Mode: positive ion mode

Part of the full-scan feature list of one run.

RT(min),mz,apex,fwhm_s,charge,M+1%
7.15,195.137,3.4e2,6,1,16
7.15,679.440,2.9e2,5,1,38
7.15,505.350,1.5e2,5,-,-
7.15,383.153,1.4e2,4,-,-
7.15,149.133,1.4e2,6,-,-
7.16,266.062,1.1e2,6,-,-
7.16,385.150,9.6e1,5,-,-
7.17,383.148,1.3e2,5,-,-
7.18,364.131,2.0e2,5,1,27
7.20,497.142,2.0e2,6,1,33
7.22,661.286,1.4e2,6,1,40
7.29,527.154,5.1e2,6,1,33
7.31,158.962,1.1e2,129,-,-
7.51,165.127,1.0e2,6,-,-
7.58,353.225,1.2e3,6,1,26
7.58,714.399,1.1e3,5,-,-
7.58,715.404,8.3e2,5,1,33
7.58,295.224,7.7e2,5,-,-
7.58,277.214,4.9e2,6,1,29
7.58,195.137,4.4e2,6,1,18
7.58,683.469,2.4e2,5,1,40
7.58,507.365,1.9e2,4,1,43
7.58,719.405,1.7e2,5,1,43
7.58,385.167,1.4e2,6,-,-
7.58,213.149,1.4e2,3,-,-
7.58,177.127,1.0e2,7,-,-
7.59,296.231,1.7e2,7,1,18
7.59,307.086,1.2e2,8,-,-
7.60,296.228,1.8e2,6,-,-
7.60,149.133,1.8e2,7,1,11
7.66,598.316,1.6e2,3,-,-
7.68,179.141,4.6e2,6,1,19
7.68,161.131,3.8e2,6,1,20
7.68,197.154,1.4e2,6,-,-
7.68,279.092,1.1e2,6,-,-
7.68,269.083,1.1e2,3,-,-
7.69,482.232,3.7e2,5,1,45
7.70,238.065,1.3e2,7,1,17
7.93,607.306,1.7e2,6,-,-
7.93,638.239,1.0e2,8,-,-
7.94,549.305,3.8e2,6,1,35
7.94,567.317,1.8e2,6,1,36
8.05,885.249,1.3e2,4,1,55
8.06,557.165,1.6e2,8,1,37
8.24,158.962,1.1e2,161,-,-
9.08,432.236,3.8e2,10,1,33
9.09,387.174,1.4e3,8,1,31
9.09,795.334,2.3e2,7,1,44
9.09,466.223,1.4e2,7,1,37
9.10,409.160,4.7e2,8,-,-
9.10,404.205,2.1e2,8,1,27
9.10,105.070,1.9e2,8,1,9
9.10,418.219,1.8e2,10,1,26
9.10,267.122,1.1e2,8,1,25
9.10,790.382,9.9e1,8,1,55
9.11,418.224,1.8e2,10,1,26
9.11,474.248,1.4e2,7,-,-
9.11,121.064,1.2e2,8,-,-
9.12,410.166,1.3e2,7,-,-
10.07,460.269,1.2e2,7,1,33
10.12,318.299,1.7e2,6,-,-
10.21,337.235,1.4e2,13,-,-
10.33,730.285,3.0e2,7,-,-
10.33,367.145,1.6e2,8,2,44
10.33,704.333,1.5e2,4,2,72
10.33,699.354,1.4e3,7,1,38
10.33,659.362,5.0e2,7,1,35
10.33,354.272,2.8e2,7,-,-
10.33,705.329,2.1e2,7,2,62
10.33,261.221,2.1e2,7,-,-
10.33,1375.722,1.5e2,5,1,73
10.33,704.326,1.4e2,7,2,75
10.33,366.145,1.0e2,7,2,36
10.34,353.264,9.8e2,5,-,-
10.34,497.309,4.7e2,7,1,34
10.35,694.399,4.3e2,7,1,44
10.35,335.257,1.9e2,9,-,-
10.35,515.323,1.0e2,9,1,41
10.36,731.292,1.8e2,5,-,-
10.36,677.370,1.4e2,6,1,39
10.45,476.274,6.3e2,7,1,30
10.48,335.253,1.2e2,6,-,-
10.50,518.318,2.0e3,7,1,34
10.60,699.354,1.2e3,7,1,36
10.60,694.400,3.9e2,7,1,42
10.61,353.265,8.5e2,7,1,29
10.61,730.287,2.7e2,7,1,54
10.61,261.221,1.8e2,7,1,23
10.61,705.328,1.3e2,6,2,62
10.62,335.258,2.4e2,9,1,23
10.69,476.275,5.1e2,7,1,29
10.75,518.321,1.2e3,7,1,31
10.96,278.221,1.9e2,3,-,-
10.98,277.212,8.5e2,7,-,-
10.98,278.219,2.2e2,3,-,-
11.10,701.368,1.6e2,5,1,40
11.15,505.254,2.2e2,9,1,33
11.15,527.236,2.2e2,9,1,29
11.17,1009.509,9.6e1,6,1,48
11.18,333.239,8.3e2,9,1,27
11.18,487.243,1.7e2,7,-,-
11.20,982.537,1.4e2,5,1,54
11.23,478.284,2.4e3,7,1,32
11.23,500.270,1.1e2,6,-,-
11.23,955.578,1.0e2,4,1,61
11.24,337.273,3.0e2,6,1,23
11.24,500.278,9.8e1,5,-,-
11.25,997.628,1.2e2,3,1,70
11.28,542.319,3.5e2,7,-,-
11.28,523.348,1.2e2,4,-,-
11.29,520.320,4.9e3,2,-,-
11.29,521.334,2.4e3,6,-,-
11.29,542.322,3.4e2,5,-,-
11.29,1039.667,2.5e2,4,1,54
11.30,452.237,1.6e2,5,1,28
11.30,1056.632,1.2e2,3,-,-
11.34,579.281,4.8e2,9,1,35
11.34,635.203,1.4e2,8,1,33
11.34,633.201,1.2e2,9,1,34
11.35,601.265,1.2e2,9,1,38
11.35,561.271,1.1e2,9,1,36
11.36,261.224,1.5e2,8,-,-
11.37,497.309,2.7e2,6,1,32
11.37,261.221,1.8e2,6,-,-
11.37,546.360,1.1e2,5,-,-
11.37,353.265,6.8e2,6,1,27
11.37,537.301,6.5e2,6,1,33
11.37,1051.613,1.6e2,4,1,75
11.37,560.380,1.3e2,5,1,30
11.37,532.349,1.2e2,6,1,37
11.40,522.281,6.5e2,7,1,27
11.42,482.323,1.2e2,6,-,-
11.48,275.199,1.0e2,5,1,16
11.49,478.285,2.2e3,6,1,31
11.52,487.244,2.1e2,9,1,28
11.52,333.241,1.3e2,8,1,31
11.52,469.232,1.1e2,8,1,32
11.53,542.322,2.4e2,6,-,-
11.54,520.330,4.2e3,7,1,41
11.54,542.315,2.7e2,7,-,-
11.54,452.240,1.3e2,5,1,24
11.54,1039.668,9.6e1,3,1,54
11.55,1056.634,1.7e2,2,1,53
11.55,507.273,1.0e2,9,-,-
11.56,335.256,4.4e2,10,1,26
11.61,532.347,2.3e2,6,1,35
11.61,1052.615,1.8e2,6,1,49
11.62,353.265,9.1e2,6,1,31
11.62,1051.616,3.4e2,4,1,63
11.62,497.311,1.3e2,5,1,32
11.63,537.300,9.9e2,6,1,32
11.63,261.220,2.2e2,6,-,-
11.63,560.378,1.6e2,5,1,36
11.65,579.287,1.7e2,5,1,35
11.69,579.295,1.4e2,7,-,-
11.74,337.273,2.8e2,10,1,34
11.74,619.284,1.2e2,10,1,38
11.75,597.303,1.6e2,9,1,39
11.75,619.292,1.0e2,3,1,43
11.79,279.231,2.4e2,7,1,19
11.80,522.282,1.7e2,7,1,35
11.88,496.338,3.0e2,5,-,-
11.94,335.257,3.0e2,9,1,25
11.94,433.231,1.4e2,5,-,-
12.05,335.265,1.3e2,5,-,-
12.08,401.287,9.6e1,5,1,26
12.14,454.289,1.2e3,6,1,29
12.17,277.181,1.2e2,5,-,-
12.19,496.330,3.6e3,6,1,38
12.19,518.322,2.8e2,5,-,-
12.21,480.306,1.1e2,6,1,33
12.22,579.290,9.6e1,7,-,-
12.26,522.351,1.5e3,5,1,33
12.46,335.260,1.0e2,11,-,-
12.50,480.310,1.2e2,7,-,-
12.55,522.353,8.5e2,5,1,32
12.96,337.273,4.0e2,11,1,25
12.96,531.268,1.2e2,11,-,-
12.98,509.287,1.1e2,11,-,-
13.00,545.383,2.5e2,4,-,-
13.01,510.349,1.4e2,4,-,-
13.01,748.432,1.3e2,5,-,-
13.02,895.500,3.8e2,4,1,54
13.02,711.467,2.3e2,4,1,42
13.02,890.543,1.0e2,5,-,-
13.03,531.404,2.9e2,5,1,45
13.03,873.520,1.9e2,4,1,64
13.03,549.417,1.7e2,3,1,45
13.03,465.216,1.2e2,4,2,44
13.03,659.367,1.1e2,5,1,43
13.12,545.382,2.5e2,5,1,39
13.12,747.429,2.0e2,4,1,47
13.12,549.416,1.5e2,5,-,-
13.13,711.469,1.4e2,4,1,45
13.17,353.266,3.1e2,4,1,24
13.22,417.239,2.0e2,13,-,-
13.23,337.272,4.8e2,11,1,26
13.23,435.247,1.2e2,10,1,29
13.23,491.170,1.1e2,10,1,27
13.24,457.231,1.5e2,12,-,-
13.25,338.276,1.3e2,6,-,-
13.39,353.269,1.7e2,5,-,-
13.52,894.491,1.3e2,8,-,-
13.54,270.094,1.3e2,16,-,-
13.56,448.253,1.6e2,14,1,20
13.56,711.204,9.6e1,12,1,34
13.56,511.226,9.6e1,12,-,-
13.56,311.251,1.5e3,14,-,-
13.56,465.258,7.0e2,14,1,28
13.56,539.189,2.6e2,18,1,33
13.56,483.271,2.6e2,13,1,27
13.56,1021.455,1.7e2,9,1,55
13.57,965.534,6.4e2,9,1,50
13.57,987.517,2.2e2,10,1,50
13.57,506.257,1.6e2,18,1,32
13.58,447.249,5.6e2,14,-,-
13.58,312.260,4.4e2,13,-,-
13.58,893.485,2.2e2,8,-,-
13.58,290.609,9.9e1,15,-,-
13.60,505.251,6.0e2,16,-,-
13.60,302.977,1.6e2,16,-,-
13.79,524.369,3.3e2,5,1,33
13.80,524.373,3.4e2,5,1,32
14.06,245.224,1.1e2,5,-,-
14.07,263.235,3.3e2,3,1,21
14.08,337.272,2.7e2,4,1,29
14.08,355.283,2.0e2,4,1,27
14.11,352.320,9.8e1,6,1,21
14.13,552.404,1.4e2,4,1,37
14.14,552.397,1.6e2,4,1,34
14.15,335.149,3.5e2,4,1,22
14.16,335.152,3.3e2,4,1,23
14.16,280.233,2.0e2,4,-,-
14.21,733.446,2.0e3,4,1,44
14.21,549.413,6.0e2,7,1,34
14.21,497.309,3.1e2,4,1,33
14.21,739.421,2.5e2,3,2,79
14.21,756.522,2.1e2,4,1,45
14.22,531.401,1.3e3,7,1,38
14.22,711.465,6.7e2,4,1,46
14.22,728.491,2.5e2,7,1,45
14.22,335.257,2.2e2,4,1,27
14.22,384.191,2.1e2,7,2,42
14.22,693.455,1.3e2,8,1,49
14.22,813.395,1.2e2,7,-,-
14.22,271.084,1.2e2,4,-,-
14.22,385.190,1.1e2,7,2,45
14.30,617.418,4.1e2,4,1,43
14.30,633.413,3.8e2,4,1,43
14.30,263.240,1.3e2,4,-,-
14.30,337.271,1.3e2,5,-,-
14.30,673.419,1.0e2,3,1,29
14.31,600.413,2.6e3,3,1,57
14.31,599.408,5.4e2,4,-,-
14.31,583.411,3.6e2,3,1,29
14.31,616.410,1.9e2,5,-,-
14.31,615.405,1.7e2,4,-,-
14.31,581.402,1.3e2,3,-,-
14.31,672.425,1.2e2,4,-,-
14.31,565.402,1.1e2,3,-,-
14.62,256.262,4.2e2,4,-,-
14.62,311.258,2.0e2,21,-,-
14.64,539.191,1.6e2,13,-,-
14.64,466.264,1.5e2,23,-,-
14.66,637.303,7.1e2,3,1,36
14.66,465.258,5.3e2,24,-,-
14.66,659.287,2.0e2,3,-,-
14.66,682.361,1.3e2,3,-,-
14.67,447.248,5.6e2,23,1,27
14.67,529.386,3.1e2,5,1,39
14.67,654.327,1.0e2,4,-,-
14.68,731.432,7.2e2,5,1,40
14.68,726.474,1.5e2,6,1,49
14.69,270.095,1.0e2,21,2,33
14.70,505.252,3.4e2,25,1,25
14.70,539.189,1.7e2,12,-,-
14.79,541.194,1.3e2,19,-,-
14.82,873.517,1.1e2,4,1,40
14.87,282.277,4.2e2,4,1,24
14.93,467.274,9.9e1,35,1,25
14.99,337.166,2.9e2,3,-,-
14.99,829.507,1.4e2,4,1,69
14.99,339.162,1.2e2,4,-,-
15.01,735.464,2.4e2,7,1,44
15.04,541.204,1.7e2,31,-,-
15.04,975.562,3.0e2,9,1,59
15.04,141.984,9.8e1,44,-,-
15.04,143.962,9.5e1,5,-,-
15.05,609.268,2.6e2,3,1,37
15.07,621.270,1.5e2,3,1,39
15.08,991.554,1.7e2,7,1,57
15.10,308.292,1.2e2,4,-,-
15.13,507.266,5.9e2,31,-,-
15.13,313.272,4.5e2,35,1,24
15.13,184.987,1.3e2,21,-,-
15.14,111.015,7.9e2,57,-,-
15.15,139.988,2.1e2,50,-,-
15.16,508.269,1.8e2,29,-,-
15.20,100.507,2.1e2,44,-,-
15.21,111.520,1.6e2,45,-,-
15.21,184.986,1.3e2,36,-,-
15.21,143.960,1.2e2,52,-,-
15.22,591.257,3.0e2,4,1,32
15.22,592.258,1.2e2,4,-,-
15.23,112.014,4.3e2,53,-,-
15.24,829.505,2.2e2,7,1,50
15.26,589.240,1.5e2,5,-,-
15.27,973.547,1.1e2,5,1,62
15.31,593.271,1.9e3,3,1,39
15.31,423.308,1.8e2,3,1,35
15.31,463.302,1.3e2,3,1,27
15.31,441.321,1.3e2,4,-,-
15.37,140.995,9.7e1,48,-,-
15.41,334.310,1.4e2,3,1,24
15.59,617.418,2.0e2,4,1,41
15.59,599.408,1.7e2,5,-,-
15.60,600.412,2.5e2,4,1,52
15.64,937.583,1.1e2,15,1,58
15.68,571.395,2.9e2,4,1,37
15.78,975.562,3.1e2,4,1,58
15.79,395.217,3.1e2,4,1,21
15.79,829.507,1.1e2,8,1,63
15.86,711.460,1.2e2,4,1,39
15.89,578.566,1.0e2,11,-,-
15.91,813.510,3.9e2,8,-,-
15.93,814.515,1.8e2,9,1,35
15.93,523.360,1.1e2,4,1,30
15.96,285.297,2.7e2,3,1,13
15.99,599.409,3.0e2,3,-,-
15.99,600.415,2.8e2,3,1,53
15.99,617.416,2.1e2,3,1,31
16.01,250.177,9.9e1,3,-,-
16.02,367.281,5.4e2,3,1,28
16.02,293.284,2.6e2,5,1,24
16.02,349.273,1.4e2,2,1,27
16.02,620.610,1.1e2,31,1,43
16.02,310.287,2.2e3,3,-,-
16.02,311.306,1.3e3,4,1,20
16.02,619.607,1.4e2,4,-,-
16.02,310.821,1.2e2,3,-,-
16.04,222.147,1.3e2,3,-,-
16.08,811.492,1.2e2,5,-,-
16.08,592.575,9.6e1,12,-,-
16.18,337.326,5.5e2,3,-,-
16.18,319.297,4.8e2,3,1,29
16.18,290.208,1.2e2,4,-,-
16.18,338.335,1.2e2,4,-,-
16.19,336.319,1.3e3,3,-,-
16.30,336.326,1.8e2,4,1,25
16.30,629.274,1.3e2,3,-,-
16.31,607.289,4.7e2,3,1,42
16.39,837.586,9.7e1,4,1,58
16.41,610.182,1.1e2,13,-,-
16.43,793.564,1.2e2,4,1,63
16.46,749.538,1.1e2,3,1,44
16.48,813.510,2.7e2,3,1,52
16.49,101.070,1.3e2,67,-,-
16.49,705.514,1.0e2,3,-,-
16.52,661.477,1.1e2,5,-,-
16.52,324.327,2.4e2,4,1,27
16.65,413.260,1.5e3,4,1,31
16.65,391.281,5.7e2,3,1,30
16.65,414.269,4.9e2,5,-,-
16.65,803.540,4.0e2,3,1,56
16.65,149.023,1.7e2,3,-,-
16.68,393.296,3.5e2,4,-,-
16.80,536.160,9.5e1,6,1,52
16.96,957.550,3.8e2,4,1,61
16.98,322.318,3.0e2,5,-,-
16.99,675.664,6.5e3,2,1,50
16.99,338.299,2.7e3,3,-,-
16.99,338.874,2.2e3,4,-,-
16.99,339.271,1.8e3,3,1,34
16.99,340.378,1.5e3,3,-,-
16.99,340.023,1.5e3,4,-,-
16.99,338.769,1.4e3,2,-,-
16.99,321.309,1.1e3,4,1,30
16.99,340.775,1.0e3,4,-,-
16.99,339.648,9.4e2,2,-,-
16.99,340.166,6.9e2,3,-,-
16.99,339.005,6.1e2,3,2,61
16.99,339.795,3.6e2,3,-,-
16.99,340.531,3.3e2,3,-,-
16.99,697.651,2.8e2,4,1,55
16.99,360.324,2.3e2,5,1,26
16.99,266.170,1.9e2,6,1,21
16.99,303.303,1.6e2,4,1,30
16.99,340.660,1.6e2,3,-,-
17.00,406.322,7.3e2,4,1,30
17.00,341.295,6.9e2,3,-,-
17.00,340.922,5.6e2,3,-,-
17.00,341.157,5.5e2,3,-,-
17.00,228.195,2.3e2,6,1,20
17.00,341.672,2.0e2,3,-,-
17.00,613.480,1.9e2,3,1,40
17.00,1274.908,1.2e2,4,1,75
17.01,954.610,3.8e2,7,1,58
17.01,649.650,1.2e2,5,-,-
17.01,374.304,1.1e2,4,-,-
17.01,959.565,2.5e3,8,1,53
